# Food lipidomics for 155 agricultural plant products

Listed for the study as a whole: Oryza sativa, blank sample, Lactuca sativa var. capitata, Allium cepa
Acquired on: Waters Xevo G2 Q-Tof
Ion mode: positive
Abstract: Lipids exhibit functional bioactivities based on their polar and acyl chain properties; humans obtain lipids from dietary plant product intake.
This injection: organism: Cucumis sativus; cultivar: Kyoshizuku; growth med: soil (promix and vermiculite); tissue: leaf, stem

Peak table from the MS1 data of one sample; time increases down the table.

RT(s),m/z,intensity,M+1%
528,757.551,4.2e2,-
528,889.803,4.1e2,-
528,279.233,9.0e2,-
528,155.116,7.4e2,-
528,875.773,6.7e2,-
528,938.823,5.5e2,64
528,719.642,3.9e2,-
528,712.485,1.5e3,49
528,392.291,7.1e2,-
528,661.592,7.0e2,-
528,171.153,6.3e2,-
528,967.831,5.8e2,-
528,255.209,3.5e2,-
529,732.656,1.3e3,-
529,537.434,1.3e3,-
529,893.541,1.1e3,-
529,866.808,9.1e2,-
529,535.455,5.6e2,-
529,952.891,5.5e2,-
529,718.537,3.5e2,-
529,395.366,1.7e3,-
529,994.869,9.0e2,-
529,733.669,8.0e2,-
529,731.653,4.3e2,-
529,255.219,3.8e2,-
529,1277.356,3.4e2,-
529,1005.845,1.7e3,-
529,1023.864,1.4e3,-
529,427.370,4.9e2,-
529,748.617,4.7e2,-
530,383.364,6.2e2,-
530,780.522,4.2e2,-
530,784.578,3.7e2,-
530,872.543,5.0e2,-
530,155.119,4.0e2,-
530,782.493,3.7e2,-
530,877.785,8.2e2,-
530,888.796,4.7e2,-
531,1007.857,1.0e3,-
531,968.848,9.3e2,-
531,747.602,5.9e2,-
531,714.493,5.7e2,-
531,1278.332,4.8e2,-
531,719.641,5.5e2,-
531,952.869,5.4e2,-
531,781.497,5.0e2,-
531,993.832,5.0e2,-
531,731.642,3.7e2,-
531,840.759,8.8e2,-
531,994.816,5.5e2,-
531,908.529,4.3e2,-
531,892.523,3.9e2,-
531,714.517,9.1e2,-
531,693.447,6.3e2,-
531,866.796,5.5e2,-
531,1363.187,5.1e2,70
531,894.543,5.0e2,-
531,713.503,5.0e2,-
531,995.854,4.5e2,-
531,165.141,4.1e2,-
531,779.493,3.7e2,-
532,720.644,4.5e2,-
532,396.375,4.3e2,-
532,839.779,3.9e2,-
532,700.661,3.7e2,-
532,891.818,1.5e3,72
532,968.875,7.1e2,-
532,749.626,7.0e2,-
532,893.837,6.8e2,-
532,151.124,5.9e2,-
532,207.161,4.7e2,-
532,1066.915,4.1e2,-
532,855.748,3.9e2,-
532,865.784,3.9e2,-
532,890.798,7.3e2,-
532,994.858,6.6e2,-
532,338.340,6.0e2,-
532,894.562,4.6e2,83
532,573.486,4.4e2,-
532,1050.908,4.3e2,70
532,712.492,1.3e3,-
532,1065.951,8.1e2,-
533,1064.929,1.2e3,-
533,689.491,5.9e2,-
533,824.789,5.4e2,-
533,575.501,5.0e2,-
533,137.107,4.2e2,-
533,968.819,4.0e2,-
533,892.549,3.5e2,-
533,1217.376,3.5e2,-
533,690.494,9.1e2,-
533,423.401,6.7e2,-
533,891.797,6.2e2,-
533,907.508,3.8e2,-
533,1113.772,3.8e2,-
533,872.578,1.4e3,47
533,749.612,1.2e3,-
533,1063.912,8.8e2,-
533,1218.397,6.0e2,-
533,129.103,5.4e2,-
533,824.749,4.6e2,-
533,993.861,4.5e2,-
533,170.130,1.4e3,-
533,879.612,6.6e2,-
533,392.284,5.3e2,-
533,1050.919,4.8e2,-
533,691.514,4.7e2,-
533,894.825,4.3e2,-
533,1004.856,3.9e2,-
533,183.154,3.9e2,-
534,689.485,8.4e2,-
534,831.765,8.2e2,-
534,919.828,5.2e2,-
534,698.666,4.9e2,-
534,992.840,4.3e2,-
534,1217.399,3.9e2,-
534,892.533,3.5e2,-
534,766.641,3.5e2,-
534,966.819,1.6e3,-
534,714.504,1.0e3,-
534,125.105,8.8e2,-
534,149.024,7.9e2,-
534,190.962,7.0e2,-
534,732.656,6.7e2,-
534,139.123,6.7e2,-
534,731.651,4.0e2,-
535,878.808,1.6e3,33
535,1024.893,8.6e2,26
535,906.834,6.1e2,-
535,301.216,4.7e2,-
535,139.126,4.0e2,-
535,919.843,9.0e2,-
535,171.149,7.0e2,-
535,840.746,5.6e2,-
535,156.139,5.5e2,-
535,882.620,3.5e2,-
535,188.959,1.1e3,-
535,756.550,9.7e2,-
535,698.685,6.6e2,-
535,864.794,4.4e2,-
535,873.602,4.0e2,-
535,147.930,1.5e3,-
535,838.787,1.3e3,-
535,710.464,9.4e2,-
535,831.773,8.8e2,-
535,894.548,8.0e2,55
535,1216.377,5.5e2,-
535,699.682,5.5e2,-
535,834.788,5.4e2,-
535,137.110,4.6e2,-
536,818.781,7.5e2,50
536,563.539,6.1e2,-
536,892.829,5.3e2,-
536,926.829,4.9e2,-
536,796.696,4.8e2,-
536,1219.391,4.7e2,-
536,396.369,4.4e2,-
536,199.166,3.9e2,-
536,203.181,3.6e2,-
536,562.536,8.2e2,-
536,780.546,3.5e2,-
536,1064.897,6.7e2,-
536,879.824,5.7e2,-
536,746.675,4.7e2,-
536,851.769,8.5e2,-
536,704.614,6.6e2,-
536,151.120,6.4e2,-
536,714.518,5.9e2,-
536,690.520,5.8e2,-
536,881.767,5.1e2,-
536,1008.834,3.8e2,-
537,760.693,8.3e2,54
537,195.131,5.1e2,-
537,818.755,4.8e2,64
537,865.791,9.2e2,-
537,693.458,5.1e2,-
537,905.827,4.3e2,-
537,919.814,3.8e2,-
537,824.772,3.8e2,-
537,167.035,3.7e2,-
537,392.281,7.9e2,-
537,778.532,7.7e2,48
537,946.841,3.8e2,-
537,691.617,3.6e2,-
538,691.509,7.9e2,-
538,142.126,4.6e2,-
538,892.537,3.5e2,-
538,710.476,8.3e2,-
538,944.842,6.9e2,-
538,114.093,6.0e2,-
538,209.083,5.2e2,-
538,207.160,4.5e2,-
538,945.870,4.2e2,-
538,111.089,4.2e2,-
538,930.848,3.8e2,49
538,156.137,3.7e2,-
538,723.489,3.5e2,-
538,169.134,1.6e3,-
538,918.838,1.5e3,-
538,850.777,8.3e2,-
538,427.382,6.9e2,-
538,778.510,3.5e2,-
538,832.785,1.0e3,-
538,183.148,9.1e2,-
538,151.124,5.7e2,-
538,735.674,3.9e2,-
538,720.686,3.5e2,-
539,879.796,8.8e2,-
539,945.849,4.0e2,-
539,890.054,9.5e2,-
539,758.539,4.8e2,-
539,707.648,4.7e2,-
539,734.683,8.1e2,-
539,824.757,4.6e2,-
539,907.526,4.5e2,-
539,992.876,4.0e2,-
539,690.630,3.9e2,-
539,871.558,1.4e3,-
539,710.456,5.9e2,-
539,697.474,5.1e2,-
539,757.554,4.8e2,-
539,758.569,4.6e2,-
540,714.522,9.8e2,-
540,183.151,8.3e2,-
540,889.549,8.0e2,159
540,689.498,6.0e2,-
540,954.827,5.5e2,-
540,716.522,5.1e2,-
540,721.672,4.1e2,-
540,693.443,7.0e2,-
540,398.385,5.6e2,-
540,880.830,4.6e2,-
540,1227.351,4.0e2,-
540,156.115,3.8e2,-
540,695.448,3.8e2,-
540,424.406,1.4e3,-
540,691.506,6.6e2,-
540,171.150,5.9e2,-
540,715.507,5.6e2,-
540,834.794,4.9e2,-
540,851.774,4.9e2,-
540,279.236,4.6e2,-
540,945.859,4.0e2,95
541,424.399,9.2e2,-
541,733.655,5.6e2,-
541,251.187,4.9e2,-
541,747.689,4.5e2,-
541,149.025,1.1e3,-
541,139.126,5.4e2,-
541,850.797,4.5e2,75
541,395.369,1.3e3,-
541,838.806,1.1e3,-
541,833.782,8.1e2,-
541,810.752,7.9e2,-
541,994.876,6.8e2,-
541,881.632,6.7e2,-
541,819.778,5.0e2,-
541,993.866,4.8e2,-
541,279.230,4.7e2,-
541,761.680,4.3e2,-
541,945.883,4.0e2,-
541,536.448,1.6e3,-
541,188.962,7.2e2,-
541,149.021,7.2e2,-
541,279.157,4.2e2,-
541,766.648,3.4e2,-
542,839.785,1.1e3,-
542,889.538,8.6e2,-
542,125.109,7.2e2,-
542,760.690,7.2e2,-
542,156.141,6.0e2,-
542,717.445,4.8e2,-
542,713.503,4.8e2,-
542,688.489,1.7e3,-
542,864.796,9.0e2,-
542,792.560,6.3e2,-
542,796.728,5.6e2,-
542,697.470,4.9e2,-
542,778.529,4.5e2,-
542,759.576,4.4e2,-
542,995.880,3.4e2,-
542,838.788,1.2e3,-
542,810.798,9.1e2,-
542,895.555,5.9e2,-
542,719.455,3.5e2,-
543,881.610,7.3e2,-
543,562.539,5.9e2,53
543,978.864,5.4e2,-
543,795.717,3.8e2,-
543,873.581,3.6e2,-
544,706.643,8.7e2,62
544,327.302,5.3e2,-
544,711.478,4.9e2,-
544,860.788,4.2e2,63
544,573.491,3.9e2,-
544,1019.893,3.4e2,-
544,1032.815,1.3e3,-
544,358.371,9.5e2,-
544,880.812,3.5e2,-
544,190.960,1.2e3,-
544,636.660,7.2e2,-
544,713.495,7.1e2,-
544,671.454,6.9e2,-
544,689.490,6.4e2,-
544,879.605,6.0e2,-
544,811.780,5.9e2,-
544,424.393,3.8e2,-
544,865.780,3.6e2,-
545,893.540,9.5e2,-
545,710.475,8.5e2,-
545,410.387,7.5e2,28
545,149.025,7.5e2,-
545,880.612,5.8e2,-
545,853.805,3.7e2,-
545,756.567,5.5e2,-
545,852.803,3.4e2,-
545,895.544,3.4e2,-
545,714.506,1.0e3,-
545,791.743,8.5e2,46
545,1033.817,6.4e2,-
545,427.376,5.3e2,-
545,757.558,5.0e2,-
545,167.035,3.8e2,-
545,170.123,9.4e2,-
545,864.808,8.2e2,66
545,707.661,6.3e2,-
545,538.445,3.9e2,-
546,690.509,1.2e3,-
546,395.372,5.1e2,-
546,391.279,1.7e3,-
546,409.383,1.6e3,-
546,865.802,5.9e2,-
546,980.842,4.3e2,-
546,953.820,3.5e2,-
546,155.120,7.5e2,-
546,834.774,5.4e2,-
546,894.537,5.2e2,-
546,695.465,5.0e2,-
546,301.218,4.6e2,-
546,1064.904,4.6e2,-
546,139.121,4.3e2,-
546,876.796,4.0e2,-
547,706.648,1.5e3,-
547,1024.896,7.2e2,-
547,833.774,5.9e2,-
547,931.851,4.1e2,-
547,988.842,3.5e2,-
547,708.660,3.5e2,-
547,779.745,9.5e2,-
547,852.790,6.4e2,-
547,691.509,6.0e2,-
547,712.511,5.1e2,-
547,573.497,4.9e2,-
547,219.176,3.8e2,-
547,820.782,3.4e2,-
547,904.838,7.5e2,-
547,710.458,5.6e2,-
547,156.140,4.8e2,-
547,338.340,4.0e2,-
547,892.530,3.4e2,-
548,943.841,8.2e2,-
548,151.124,7.0e2,-
548,892.511,4.9e2,-
548,207.160,4.1e2,-
548,759.578,3.9e2,-
548,778.740,1.5e3,-
548,693.447,5.5e2,-
548,782.558,4.5e2,-
548,757.545,3.7e2,-
548,945.867,6.4e2,-
548,707.655,5.4e2,-
548,713.488,4.8e2,-
548,758.555,4.5e2,-
549,111.095,5.0e2,-
549,864.814,3.8e2,-
549,713.514,3.5e2,-
549,871.574,1.5e3,83
549,151.122,6.9e2,-
549,995.864,3.6e2,-
549,756.547,6.7e2,-
549,717.440,4.0e2,-
549,137.106,3.7e2,-
549,779.758,7.7e2,-
549,714.675,5.6e2,-
550,944.854,8.9e2,-
550,978.857,7.5e2,-
550,864.803,6.5e2,-
550,209.081,4.2e2,-
550,691.495,4.0e2,-
550,712.704,4.0e2,-
550,748.695,3.8e2,-
550,779.735,3.6e2,-
550,931.848,7.2e2,-
550,171.147,5.0e2,-
550,894.525,7.4e2,-
550,850.784,3.9e2,-
550,279.157,3.9e2,-
550,114.090,3.7e2,-
550,871.800,3.4e2,-
551,409.380,9.1e2,-
